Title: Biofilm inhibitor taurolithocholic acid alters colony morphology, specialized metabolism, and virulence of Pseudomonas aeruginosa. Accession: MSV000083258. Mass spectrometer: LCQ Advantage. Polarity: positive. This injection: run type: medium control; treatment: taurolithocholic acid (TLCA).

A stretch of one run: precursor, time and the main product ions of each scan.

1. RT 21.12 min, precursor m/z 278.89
204.63 (100), 148.95 (34), 166.66 (12), 259.75 (6), 268.11 (4), 203.67 (4), 246.56 (3), 260.87 (3), 278.63 (2)

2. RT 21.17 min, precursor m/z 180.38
162.75 (100), 122.84 (48), 105.13 (36), 137.26 (22), 148.87 (18), 149.82 (14), 165.89 (12), 166.70 (9), 160.32 (5)

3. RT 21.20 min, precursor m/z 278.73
204.60 (100), 149.02 (45), 166.66 (17), 180.75 (17), 272.46 (15), 249.80 (8), 220.78 (7), 202.19 (7), 148.26 (7), 232.85 (6), 162.95 (6), 263.64 (4), 236.75 (4), 252.71 (3), 119.85 (2), 122.79 (2), 218.93 (2)

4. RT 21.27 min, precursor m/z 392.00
149.00 (100), 278.77 (60), 166.73 (50), 260.46 (16), 279.80 (4), 278.08 (3), 112.62 (3), 163.01 (3), 180.75 (3), 259.52 (2), 150.10 (2)

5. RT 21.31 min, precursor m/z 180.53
162.74 (100), 120.16 (45), 166.65 (24), 134.71 (20), 106.75 (11), 180.58 (11), 69.90 (11), 148.09 (10), 148.71 (9), 154.56 (3)

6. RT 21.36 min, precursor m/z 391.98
149.02 (100), 278.78 (57), 166.77 (44), 278.13 (11), 260.76 (7), 260.08 (7), 279.86 (3), 180.92 (3), 150.16 (2)

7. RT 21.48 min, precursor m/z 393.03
149.01 (100), 279.74 (63), 166.82 (60), 150.04 (59), 278.74 (38), 167.78 (23), 260.33 (14), 261.48 (10), 180.69 (9), 278.04 (4), 151.05 (4), 384.11 (4), 112.58 (4), 280.74 (4), 258.36 (4), 262.58 (4), 166.21 (4), 259.36 (3), 378.06 (3), 162.78 (3), 324.61 (3), 113.54 (3), 151.66 (3), 240.03 (2), 168.87 (2)

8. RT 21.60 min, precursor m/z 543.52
512.30 (100), 347.06 (96), 258.91 (86), 497.10 (83), 427.01 (47), 462.64 (46), 350.41 (40), 542.02 (39), 482.88 (36), 402.68 (33), 534.29 (29), 226.99 (17), 527.50 (13), 382.02 (5)

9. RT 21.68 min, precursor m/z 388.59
206.72 (100), 371.11 (91), 347.51 (38), 362.38 (35), 346.43 (34), 369.85 (32), 352.96 (25), 166.73 (17), 238.74 (15), 256.74 (15), 379.07 (6), 278.59 (5)

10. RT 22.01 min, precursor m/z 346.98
329.00 (100), 241.84 (16), 234.92 (10), 286.53 (8), 278.87 (7), 302.12 (7), 346.78 (6), 290.54 (5)

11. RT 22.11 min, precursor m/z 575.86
192.93 (100), 547.86 (76), 529.10 (46), 444.00 (36), 530.60 (34), 558.43 (32), 332.09 (27), 511.82 (21), 384.68 (16), 533.07 (15), 174.87 (15), 386.24 (15), 542.97 (13), 428.76 (11), 462.97 (9), 392.36 (7), 557.27 (5), 262.74 (5)

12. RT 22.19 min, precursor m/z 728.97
370.85 (100), 285.84 (82), 356.66 (78), 599.12 (66), 578.52 (42), 617.35 (34), 355.04 (34), 388.37 (33), 567.02 (32), 558.57 (28), 414.02 (22), 663.95 (22), 438.45 (15), 612.38 (15), 417.06 (15), 666.97 (11), 711.35 (10)

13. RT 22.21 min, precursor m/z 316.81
298.87 (100), 280.82 (32), 222.30 (23), 236.25 (19), 254.29 (14), 182.82 (12), 210.50 (7), 160.96 (6), 144.88 (6), 270.22 (6), 115.67 (6), 302.37 (4), 297.83 (4), 154.71 (4), 178.40 (4), 186.95 (3), 174.66 (3)

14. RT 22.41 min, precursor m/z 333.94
316.62 (100), 305.02 (33), 308.43 (20), 221.88 (18), 223.16 (13), 315.18 (8), 320.80 (5)

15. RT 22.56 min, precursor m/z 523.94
410.70 (100), 492.84 (76), 506.04 (49), 244.70 (45), 323.37 (44), 327.86 (29), 197.56 (26), 365.58 (23), 420.27 (23), 254.51 (22), 391.66 (20), 477.21 (18), 410.07 (17), 408.47 (16), 252.44 (12), 508.61 (10), 414.91 (10), 419.30 (10), 461.03 (9), 407.84 (8), 469.62 (8), 396.63 (7), 272.80 (6), 478.27 (4)

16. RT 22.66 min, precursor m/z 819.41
680.32 (100), 743.11 (66), 386.86 (61), 773.00 (54), 741.71 (52), 466.66 (40), 789.60 (34), 604.96 (29), 698.56 (26), 503.20 (25), 733.04 (25), 552.28 (23), 733.95 (23), 755.41 (19), 787.19 (18), 692.46 (4)

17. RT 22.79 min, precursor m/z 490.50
378.79 (100), 298.20 (46), 266.46 (44), 265.63 (31), 248.84 (26), 391.66 (23), 458.81 (22), 413.79 (17), 396.68 (17), 388.78 (17), 247.07 (16), 418.85 (13), 445.22 (11), 405.55 (11), 280.44 (9), 462.13 (7), 284.37 (7), 297.32 (5), 309.07 (4), 408.31 (3)

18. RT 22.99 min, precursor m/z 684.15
428.77 (100), 358.50 (76), 372.70 (14), 460.60 (13), 356.68 (12), 280.76 (9), 341.01 (9), 324.94 (8), 666.76 (8), 238.68 (7), 284.75 (7), 354.36 (6), 586.45 (6), 569.33 (6), 355.04 (6), 357.34 (5), 294.64 (5), 598.26 (4), 342.63 (4), 413.35 (4), 390.53 (4), 298.46 (4), 684.29 (4), 636.98 (3), 449.95 (3), 444.01 (2), 500.52 (2), 341.80 (2)

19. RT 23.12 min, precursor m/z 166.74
152.57 (100), 134.73 (83), 148.74 (51), 166.55 (40), 119.79 (34), 151.85 (16), 130.77 (9), 120.84 (9), 154.93 (8), 85.11 (8), 165.10 (5), 74.81 (4), 133.56 (3)

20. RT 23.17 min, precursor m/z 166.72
134.74 (100), 152.49 (87), 148.89 (73), 120.15 (26), 133.60 (16), 166.66 (11), 104.96 (9), 92.73 (8), 148.25 (8), 119.01 (7), 151.78 (5), 163.26 (4), 55.66 (3), 136.62 (3), 120.79 (3)

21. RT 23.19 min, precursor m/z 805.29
413.09 (100), 414.08 (94), 786.15 (34), 738.88 (22), 772.97 (12), 300.45 (10), 697.54 (9), 571.29 (9), 401.19 (9), 407.19 (8), 415.12 (5), 663.09 (5), 293.53 (5), 676.66 (3), 758.99 (3)

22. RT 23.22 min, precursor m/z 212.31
212.54 (100), 194.83 (53), 148.77 (41), 135.78 (40), 123.69 (20), 197.24 (17), 95.98 (16), 150.25 (14), 93.23 (9), 158.92 (6), 156.99 (6)

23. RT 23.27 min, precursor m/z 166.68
134.72 (100), 148.97 (65), 166.70 (34), 119.73 (31), 152.39 (29), 120.70 (9), 133.59 (7), 147.29 (6), 104.53 (4), 148.24 (3), 132.59 (3), 151.26 (3), 131.97 (3)

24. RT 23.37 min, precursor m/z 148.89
116.58 (100), 134.55 (42), 148.68 (21), 129.94 (11), 101.82 (9), 58.89 (5), 118.50 (4), 113.53 (4), 102.66 (3), 72.93 (3)

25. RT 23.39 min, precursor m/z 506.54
467.96 (100), 478.36 (54), 318.84 (32), 426.61 (28), 394.18 (25), 463.95 (25), 475.04 (23), 446.10 (22), 430.82 (21), 442.66 (17), 460.87 (17), 487.02 (17), 280.84 (12), 436.80 (12), 335.19 (9), 368.20 (5)

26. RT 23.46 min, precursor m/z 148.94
116.67 (100), 134.61 (25), 115.92 (18), 104.89 (8), 101.88 (7), 84.89 (6), 133.67 (4), 129.97 (3)

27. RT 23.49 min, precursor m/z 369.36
369.20 (100), 324.16 (18), 367.18 (5), 325.22 (3), 237.80 (3), 360.80 (3), 232.83 (2), 162.54 (2), 256.71 (2), 211.22 (2), 238.93 (2), 338.79 (1), 251.78 (1), 305.82 (1), 240.78 (1), 275.77 (1), 188.08 (1)

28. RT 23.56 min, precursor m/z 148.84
116.68 (100), 116.07 (30), 134.52 (29), 130.97 (15), 148.58 (9), 129.77 (7), 120.58 (7), 102.83 (3), 101.90 (3)

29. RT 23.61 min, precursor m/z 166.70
152.57 (100), 148.91 (73), 134.77 (69), 166.63 (38), 119.88 (17), 134.10 (17), 110.97 (11), 79.68 (9), 112.03 (9), 163.09 (8), 120.74 (6), 148.30 (4), 86.84 (3)

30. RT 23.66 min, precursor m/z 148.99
116.62 (100), 134.50 (28), 148.70 (11), 129.76 (8), 101.36 (5), 130.67 (5), 118.72 (4), 120.39 (3), 73.08 (3)

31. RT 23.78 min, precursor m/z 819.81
727.85 (100), 386.69 (63), 673.13 (44), 733.78 (40), 401.83 (25), 748.12 (21), 773.17 (13), 485.81 (13), 818.00 (12), 802.17 (11), 443.48 (5)

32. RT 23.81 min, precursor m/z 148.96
116.62 (100), 134.58 (55), 129.82 (7), 72.89 (5), 102.40 (4), 92.79 (3), 115.58 (3)

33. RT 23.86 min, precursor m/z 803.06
413.03 (100), 322.68 (49), 300.89 (39), 770.21 (33), 490.86 (31), 788.24 (31), 410.76 (30), 501.83 (29), 769.34 (24), 757.90 (23), 749.26 (22), 756.35 (22), 776.72 (20), 739.15 (20), 478.69 (20), 629.19 (19), 771.13 (18), 689.97 (18), 755.74 (17), 294.94 (16), 474.55 (13), 328.06 (12), 730.85 (11), 714.30 (9), 745.26 (5), 473.93 (2)

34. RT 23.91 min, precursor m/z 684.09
428.83 (100), 358.61 (54), 357.92 (27), 386.51 (22), 372.57 (16), 354.60 (12), 651.19 (12), 342.27 (11), 268.76 (9), 284.74 (8), 324.89 (8), 298.93 (7), 375.59 (7), 208.90 (5), 340.38 (5), 311.52 (5), 228.51 (4), 370.95 (4), 444.79 (4), 356.37 (4), 222.80 (4), 383.78 (3), 460.57 (2), 459.40 (2)

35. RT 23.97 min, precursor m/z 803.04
413.08 (100), 676.16 (63), 691.24 (56), 505.73 (47), 595.80 (43), 606.49 (34), 574.35 (34), 785.12 (29), 728.00 (28), 441.07 (26), 334.69 (16), 770.89 (15), 797.12 (15), 613.44 (13), 548.23 (13), 428.00 (12), 686.44 (11), 354.84 (11), 723.55 (7), 765.97 (7), 690.17 (7), 474.94 (5), 490.56 (5), 506.47 (4), 757.44 (3)

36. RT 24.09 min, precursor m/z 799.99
786.17 (100), 595.31 (65), 706.52 (32), 739.58 (32), 781.52 (29), 652.22 (26), 710.42 (21), 604.06 (20), 782.39 (19), 778.48 (17), 608.70 (16), 588.85 (15), 511.95 (15), 598.24 (12), 755.40 (11), 655.20 (5), 754.07 (3)

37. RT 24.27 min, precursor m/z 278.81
204.75 (100), 166.80 (89), 260.83 (56), 148.88 (43), 259.51 (29), 242.82 (26), 246.41 (16), 132.93 (16), 250.77 (14), 203.78 (14), 126.71 (10), 225.61 (9), 136.71 (8), 232.62 (7), 263.68 (4), 236.05 (3)

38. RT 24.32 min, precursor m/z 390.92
149.02 (100), 278.70 (71), 166.76 (56), 260.46 (16), 180.73 (5), 162.97 (4), 112.69 (4), 259.51 (3)

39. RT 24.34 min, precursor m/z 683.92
358.44 (100), 428.86 (88), 372.51 (17), 354.93 (12), 460.05 (10), 342.61 (8), 268.75 (8), 325.10 (4), 224.64 (4), 488.86 (4), 654.30 (4), 357.62 (4), 651.34 (4), 548.71 (3), 253.01 (3), 426.85 (3), 238.51 (3), 635.60 (2), 444.59 (2)

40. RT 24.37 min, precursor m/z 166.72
148.96 (100), 152.57 (84), 119.99 (74), 134.75 (62), 166.64 (46), 132.44 (15), 137.74 (11), 130.69 (10), 133.69 (7), 151.38 (5)
